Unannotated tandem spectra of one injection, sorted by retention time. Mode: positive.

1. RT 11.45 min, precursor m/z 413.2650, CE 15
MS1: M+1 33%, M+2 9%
(144.9292,73), (175.9987,100), (273.0737,37), (283.2636,59), (372.1707,41), (413.2645,39)

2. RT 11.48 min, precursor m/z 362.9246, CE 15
(159.1559,38), (170.0740,38), (173.0229,70), (182.1572,40), (211.0617,57), (223.0679,62), (224.1092,38), (224.7999,38)
(227.0284,92), (304.1383,40), (305.9342,92), (327.2054,100), (347.7758,50), (348.8690,80), (350.3728,60)

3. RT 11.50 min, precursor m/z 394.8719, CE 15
(136.0878,65), (187.0343,59), (188.7751,62), (213.0968,94), (228.0736,62), (283.3443,100), (299.8372,82), (300.1245,68)
(305.7279,74), (337.1948,56), (357.1552,53)

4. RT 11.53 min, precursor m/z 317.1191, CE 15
(110.0833,21), (111.0547,15), (163.1325,23), (184.8900,16), (200.1168,21), (213.1197,19), (236.9560,14), (260.1359,23)
(273.1001,16), (276.0584,19), (276.2295,31), (279.2025,16), (317.1187,100)

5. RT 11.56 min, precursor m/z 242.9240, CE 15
(124.0858,90), (136.0858,65), (143.0867,40), (146.0693,55), (155.0236,52), (157.0858,100), (174.1033,40), (175.1223,73)
(176.1166,43), (177.1343,40), (186.0031,35), (188.1149,45), (190.1255,47), (197.2139,43), (204.1312,73), (206.0967,65)
(213.1003,40)

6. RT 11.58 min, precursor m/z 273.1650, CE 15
(134.1035,35), (140.0612,49), (158.0931,33), (160.1746,79), (162.1236,44), (173.0667,100), (173.1063,100), (199.1102,56)
(200.1425,77), (201.1395,51), (213.1143,74), (230.1043,49), (257.1769,58)

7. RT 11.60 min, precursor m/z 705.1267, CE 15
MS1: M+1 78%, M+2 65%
(106.0575,22), (132.9736,13), (187.7883,13), (194.1384,17), (216.9277,20), (259.0414,13), (275.3288,14), (281.8872,13)
(320.8686,14), (331.8246,15), (337.1109,15), (350.6756,14), (389.2221,14), (416.8376,16), (482.4362,13), (483.3759,16)
(486.0648,22), (498.4246,15), (511.1994,15), (531.8950,17), (533.8889,17), (539.2852,15), (547.5032,13), (562.7575,13)
(568.6210,15), (582.3853,24), (608.8345,14), (705.1273,100)

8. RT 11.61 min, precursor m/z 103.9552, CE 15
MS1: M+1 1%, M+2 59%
(104.0496,100)

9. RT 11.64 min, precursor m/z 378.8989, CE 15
(186.0868,100), (244.9562,53), (281.1716,47), (295.1628,47), (306.1362,39), (323.1567,79), (361.2924,53)

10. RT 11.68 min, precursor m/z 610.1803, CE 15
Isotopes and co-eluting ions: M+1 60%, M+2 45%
(147.0648,20), (149.0461,9), (221.0837,73), (222.0812,11), (265.0200,14), (266.9963,100), (267.9982,15), (268.0060,8)
(269.9917,7), (281.0486,68), (282.0512,21), (283.0508,15), (285.0059,12), (303.7995,9), (326.9637,16), (355.0651,67)
(355.0722,79), (356.0623,13), (356.0684,31), (357.0621,30), (371.1032,7), (384.9492,9), (400.9818,32), (402.9720,8)
(415.0279,9), (415.0385,12), (490.0583,8), (610.1877,13)

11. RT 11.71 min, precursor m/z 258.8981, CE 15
(100.0403,33), (110.0835,84), (116.0502,79), (130.0656,58), (138.0582,77), (144.0818,33), (145.0831,42), (147.1026,46)
(149.1023,35), (154.9693,44), (155.0588,40), (160.0861,53), (174.1056,95), (178.1359,40), (181.0748,35), (184.1102,100)
(199.0824,46), (202.1376,42), (216.1372,77), (221.0991,47), (233.0644,60)

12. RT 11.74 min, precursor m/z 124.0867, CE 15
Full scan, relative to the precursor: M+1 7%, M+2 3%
(102.8967,29), (111.8458,23), (124.0849,100)

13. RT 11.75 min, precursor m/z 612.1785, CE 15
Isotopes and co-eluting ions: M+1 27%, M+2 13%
(147.0643,17), (148.0613,8), (148.0674,20), (207.0327,9), (221.0850,17), (222.0871,27), (251.9680,7), (266.9973,42)
(267.9973,24), (268.0023,15), (268.9934,35), (269.0038,9), (281.0524,36), (282.0475,21), (283.0464,22), (326.3178,8)
(328.9611,10), (350.8085,7), (353.0830,9), (355.0661,80), (356.0692,100), (357.0608,31), (357.0680,35), (400.9798,12)
(401.9846,12), (402.9741,14), (446.2209,12), (612.1755,7)

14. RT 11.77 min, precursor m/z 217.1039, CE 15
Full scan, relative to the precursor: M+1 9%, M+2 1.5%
(114.8507,40), (115.0547,100), (123.0541,67), (123.1033,90), (126.0665,52), (131.0582,33), (145.0670,81), (148.0878,50)
(176.0719,74), (178.1246,52), (178.1342,67)

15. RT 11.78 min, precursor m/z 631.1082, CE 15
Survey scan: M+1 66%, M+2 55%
(105.0706,13), (149.9920,36), (226.9494,20), (242.7614,24), (243.9354,34), (248.9507,16), (288.0511,16), (299.9885,50)
(359.7247,14), (429.9423,16), (441.2537,17), (497.9317,20), (531.8190,33), (564.6354,17), (584.2703,13), (584.7874,14)
(585.5891,30), (587.2159,17), (588.3688,36), (591.3201,22), (600.4849,29), (617.4384,16), (631.1003,52), (631.1133,100)

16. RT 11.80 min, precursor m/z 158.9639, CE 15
(105.0435,56), (113.8737,37), (115.0523,60), (117.0559,42), (117.9699,44), (118.0507,44), (121.0441,33), (129.1028,39)
(129.1097,48), (130.8621,49), (134.9778,100), (136.8687,35), (138.1201,37), (138.9013,35), (142.0650,77), (143.0708,84)
(144.0250,35), (146.0826,33), (151.8971,86), (154.8793,79), (156.9191,37)

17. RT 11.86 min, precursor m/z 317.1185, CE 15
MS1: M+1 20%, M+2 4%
(133.0657,66), (134.0695,61), (134.0931,44), (136.0068,61), (136.0493,51), (139.0530,34), (162.1286,49), (176.1054,100)
(191.1101,68), (204.1151,78), (243.0876,54), (259.1400,34), (271.1173,63), (274.1494,46), (312.2851,37), (317.1205,54)

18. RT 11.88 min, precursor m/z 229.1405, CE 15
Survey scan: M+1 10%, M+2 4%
(109.0745,48), (125.0729,45), (132.0559,44), (133.0264,56), (134.8433,35), (137.0801,55), (138.9767,45), (140.8596,58)
(142.0729,42), (144.0806,39), (145.1387,39), (146.1867,37), (148.0891,32), (148.1959,34), (153.0516,45), (159.1048,52)
(161.0892,59), (161.8444,44), (169.1752,40), (169.9743,34), (173.1063,47), (184.2294,35), (185.1620,35), (193.8305,69)
(200.7681,53), (212.0074,35), (212.9904,39), (219.2675,100)

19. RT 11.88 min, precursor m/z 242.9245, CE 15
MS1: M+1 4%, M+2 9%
(121.0847,43), (124.1548,64), (148.0905,64), (149.0934,32), (156.0809,52), (159.0549,55), (159.0934,100), (162.1009,43)
(167.1770,34), (169.0865,39), (186.1057,66), (187.1211,41), (189.1133,34), (199.9965,55), (202.0681,34), (202.1171,59)
(203.1113,48), (205.1473,59), (212.0377,43), (226.1172,61), (237.1592,34)

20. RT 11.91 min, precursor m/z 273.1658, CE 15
(110.9610,38), (118.0536,28), (132.0824,35), (134.0311,29), (144.0794,49), (148.1137,32), (149.1309,55), (150.0748,36)
(162.1236,29), (167.0855,28), (173.1006,22), (176.0719,32), (185.1175,29), (200.1447,43), (206.1408,26), (214.0841,33)
(216.1443,29), (218.1048,42), (256.0883,30), (263.2410,33), (273.1638,100)

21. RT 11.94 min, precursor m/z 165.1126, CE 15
(107.0727,51), (108.0552,36), (122.0959,40), (123.0793,100), (124.1116,85), (125.0819,40), (133.0626,62), (136.0858,38)
(149.0672,74), (150.0460,77)

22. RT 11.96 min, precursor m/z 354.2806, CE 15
(106.0854,56), (191.0000,74), (213.0102,100), (320.3787,81), (329.1935,70)

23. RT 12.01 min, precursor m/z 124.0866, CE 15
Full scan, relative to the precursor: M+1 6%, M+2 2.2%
(100.0742,40), (102.0552,48), (113.8505,41), (114.0821,50), (118.0497,39), (118.0915,41), (120.8896,48), (124.0891,100)

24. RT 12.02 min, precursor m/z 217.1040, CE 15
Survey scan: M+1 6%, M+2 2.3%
(109.0844,26), (119.0719,55), (119.0878,29), (128.0496,52), (132.0696,48), (134.0952,36), (135.0908,31), (136.0222,55)
(160.0876,43), (162.0777,31), (162.1320,26), (163.0307,100), (176.1183,50), (184.0760,43), (184.0873,52), (187.1044,48)
(201.1001,26), (203.1413,59), (215.1219,55), (217.1023,31)

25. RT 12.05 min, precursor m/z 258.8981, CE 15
(122.9256,81), (123.0778,50), (135.0909,74), (136.0882,50), (146.0867,55), (154.0655,45), (158.0955,39), (163.1291,50)
(165.1363,39), (170.0817,47), (172.1135,79), (188.1174,39), (191.1230,37), (198.0993,50), (204.1332,39), (214.0922,81)
(218.1371,74), (238.2960,53), (244.1639,100)

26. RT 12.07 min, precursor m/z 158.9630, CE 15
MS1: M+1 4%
(101.8574,41), (103.1129,32), (103.8912,32), (107.0593,54), (109.9071,43), (111.1057,61), (115.0535,32), (117.9331,89)
(122.8893,86), (129.9261,84), (132.0682,64), (134.0002,100), (136.0307,70), (136.8878,80), (137.9005,34), (139.9991,41)
(140.9627,55), (143.0724,82), (143.9530,34), (144.1908,32), (145.0754,95), (150.0634,34), (150.1495,61), (151.8776,55)
(152.0230,70)

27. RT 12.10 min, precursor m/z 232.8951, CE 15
(102.0471,39), (118.0646,43), (121.0862,54), (122.0833,43), (124.0840,41), (125.0794,35), (131.0686,33), (132.0799,100)
(133.0739,63), (138.0638,36), (142.0631,35), (146.0931,35), (149.1024,33), (162.1037,33), (164.1026,50), (174.1294,98)
(177.1409,41), (178.1127,33), (191.0838,93), (199.0485,50), (219.1066,80)

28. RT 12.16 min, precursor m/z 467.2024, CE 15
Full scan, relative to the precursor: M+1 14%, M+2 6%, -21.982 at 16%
(147.9455,25), (202.8857,25), (217.7565,40), (226.9756,100), (240.9640,35), (266.8416,29), (267.0949,42), (308.1651,25)
(355.0732,98), (358.0638,31), (381.2011,27), (396.0687,56), (399.1785,29), (400.1829,27), (467.2025,65)

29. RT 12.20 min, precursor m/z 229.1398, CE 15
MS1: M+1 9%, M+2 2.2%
(105.0763,39), (109.0075,61), (121.9901,66), (123.9844,38), (132.0824,41), (137.9663,44), (143.0751,41), (145.0896,34)
(146.9146,49), (149.0708,38), (149.0823,100), (150.0740,34), (159.0894,69), (163.8469,48), (167.2099,33), (174.1544,38)
(175.1769,43), (180.0324,34), (187.0931,41), (192.8812,49), (195.0694,62), (201.0637,38), (210.9476,48), (212.7575,52)
(215.0933,57), (217.2182,66), (220.1008,49), (225.9792,37)

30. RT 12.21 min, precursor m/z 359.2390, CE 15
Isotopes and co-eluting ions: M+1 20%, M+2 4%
(118.0758,6), (138.8649,5), (144.1132,13), (146.9718,6), (178.1586,10), (180.0382,6), (185.1174,10), (205.0867,10)
(206.1697,9), (211.2595,8), (226.2749,11), (227.2723,8), (236.0976,9), (255.2154,8), (286.2163,9), (287.0659,5)
(292.2117,7), (301.1756,8), (301.2268,6), (309.9043,7), (310.2577,11), (313.2039,8), (320.6518,7), (342.1273,17)
(342.2389,15), (345.2819,6), (359.2403,100)

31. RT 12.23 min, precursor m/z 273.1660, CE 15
(117.0545,15), (132.0793,26), (135.1162,16), (144.0801,18), (145.0633,19), (163.0706,14), (170.0974,20), (180.1013,14)
(198.1055,22), (243.1021,13), (259.1338,14), (273.1681,100)

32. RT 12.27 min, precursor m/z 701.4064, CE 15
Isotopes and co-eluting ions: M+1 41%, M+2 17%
(144.9270,3), (170.9592,3), (306.9786,4), (347.9895,5), (352.9528,6), (375.8394,3), (384.7770,4), (397.8726,3)
(402.3383,4), (414.3588,7), (414.4124,3), (430.9180,3), (436.5331,4), (442.1950,3), (446.1930,3), (452.0384,3)
(480.8655,4), (487.0388,3), (495.2727,3), (500.0703,3), (544.3320,3), (574.2670,3), (587.3214,3), (602.1561,3)
(627.0978,4), (663.4626,3), (683.9409,3), (701.4071,100)

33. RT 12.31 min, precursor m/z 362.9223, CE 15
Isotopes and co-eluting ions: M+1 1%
(124.0830,42), (135.0045,65), (136.0235,37), (158.9632,49), (184.8885,100), (191.9144,35), (238.2508,47), (307.1320,74)
(312.0809,44), (318.1658,49)

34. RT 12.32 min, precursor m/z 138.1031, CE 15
(115.0508,100), (138.0998,44)

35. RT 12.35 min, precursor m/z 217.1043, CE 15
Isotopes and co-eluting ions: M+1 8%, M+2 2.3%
(107.0578,40), (115.0567,55), (118.0392,42), (120.0408,29), (120.0806,100), (134.0488,52), (142.0693,42), (146.0707,28)
(159.0909,40), (162.1036,45), (174.1046,74), (174.9892,35), (175.0731,40), (177.1120,25), (178.1605,31), (193.1693,37)
(199.0825,45)

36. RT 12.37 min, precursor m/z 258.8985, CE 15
(131.0676,81), (145.0742,78), (149.0789,100), (149.0839,59), (162.1014,78), (173.1103,52), (175.0992,43), (189.1536,75)
(194.1366,58), (215.9124,75), (230.1056,55)

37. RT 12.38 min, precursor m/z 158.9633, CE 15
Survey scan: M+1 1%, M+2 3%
(115.0549,100), (122.0690,20), (142.0631,25), (146.0707,25), (147.0948,43)

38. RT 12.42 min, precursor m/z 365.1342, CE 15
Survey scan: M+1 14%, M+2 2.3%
(183.1159,43), (205.0104,100), (228.1494,50), (247.1203,59), (272.1712,59), (284.2936,34), (325.2004,41), (347.1634,39)

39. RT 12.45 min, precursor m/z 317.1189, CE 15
(100.0756,15), (106.0643,27), (134.0944,25), (144.0294,14), (145.0082,24), (163.8177,20), (164.0692,34), (176.1388,21)
(187.1286,43), (188.1461,18), (216.1355,23), (216.8287,24), (246.1556,20), (253.0072,18), (256.1108,14), (264.1769,21)
(267.0417,25), (276.1622,15), (302.2395,14), (317.1186,100)

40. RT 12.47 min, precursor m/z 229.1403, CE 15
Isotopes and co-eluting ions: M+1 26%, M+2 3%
(102.9366,54), (114.8710,57), (118.9624,68), (128.9589,91), (130.0623,48), (148.1117,68), (149.0788,48), (157.8474,48)
(159.0891,100), (159.1078,68), (171.0400,52), (171.1051,52), (175.1339,50), (176.1058,73), (178.8398,61), (180.0939,70)
(181.1250,54), (184.1199,59), (188.0940,73), (191.7909,68), (196.8167,89), (200.0553,89), (200.7636,73), (207.1777,50)
(208.7986,80), (215.0558,66), (215.9894,84), (222.7921,52)

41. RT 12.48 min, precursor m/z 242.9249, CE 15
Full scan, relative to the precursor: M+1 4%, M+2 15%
(105.0584,33), (110.9865,56), (112.0735,60), (123.1074,50), (124.0866,29), (147.0899,37), (153.0517,50), (157.0872,37)
(160.1148,37), (163.0837,27), (163.0989,50), (167.8359,30), (168.1675,38), (172.1042,27), (184.1107,60), (187.0972,38)
(188.1180,42), (192.0015,65), (202.1253,37), (203.1551,27), (205.1247,33), (215.0847,37), (224.1399,62), (226.1601,100)
(227.1207,71), (241.1128,87)

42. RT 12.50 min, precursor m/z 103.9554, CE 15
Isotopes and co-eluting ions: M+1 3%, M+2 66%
(104.1084,100)

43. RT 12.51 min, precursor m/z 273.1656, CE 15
(105.0360,80), (121.0982,95), (123.0855,73), (132.0757,52), (135.1035,83), (146.9777,58), (160.0881,100), (160.9709,38)
(165.0672,47), (173.1273,55), (176.1406,43), (187.0554,75), (229.1028,35), (230.1370,73), (238.7992,60), (271.2334,38)

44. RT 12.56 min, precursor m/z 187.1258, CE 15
(104.0506,55), (117.0681,48), (131.0595,84), (134.0717,71), (144.0811,81), (145.0787,77), (147.0788,96), (149.0788,97)
(158.0642,51), (158.0918,100), (170.0732,45)

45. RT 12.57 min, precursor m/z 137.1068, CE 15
(108.0422,58), (121.0898,54), (137.1096,100)

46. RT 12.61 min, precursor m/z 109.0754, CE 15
(108.0816,100)

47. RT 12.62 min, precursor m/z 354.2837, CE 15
(142.9835,50), (170.0788,70), (189.1096,88), (213.0111,55), (216.1359,100), (297.1315,52), (311.1808,91)

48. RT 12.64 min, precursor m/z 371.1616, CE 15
(198.1463,77), (209.1252,54), (244.9523,49), (284.2596,100), (312.1385,69)

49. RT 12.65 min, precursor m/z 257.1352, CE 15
(131.0605,38), (134.0716,54), (137.9919,80), (141.0734,52), (144.0659,48), (144.0832,75), (149.1081,100), (150.1000,40)
(152.0582,52), (158.0917,38), (160.0958,42), (161.1073,70), (170.0972,38), (172.8438,52), (173.1121,42), (174.0756,77)
(181.9155,45), (198.1155,67)

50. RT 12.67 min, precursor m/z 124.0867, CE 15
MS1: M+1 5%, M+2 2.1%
(102.0596,24), (103.0704,100), (105.9709,26), (108.9650,25), (115.9919,65), (120.9789,52), (124.0865,40)

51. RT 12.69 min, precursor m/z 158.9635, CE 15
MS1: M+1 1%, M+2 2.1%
(115.0535,100), (120.0808,42), (121.0838,65), (134.0945,36), (140.0515,40), (144.0597,29), (144.0806,45)

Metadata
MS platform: Waters SYNAPT G2-S
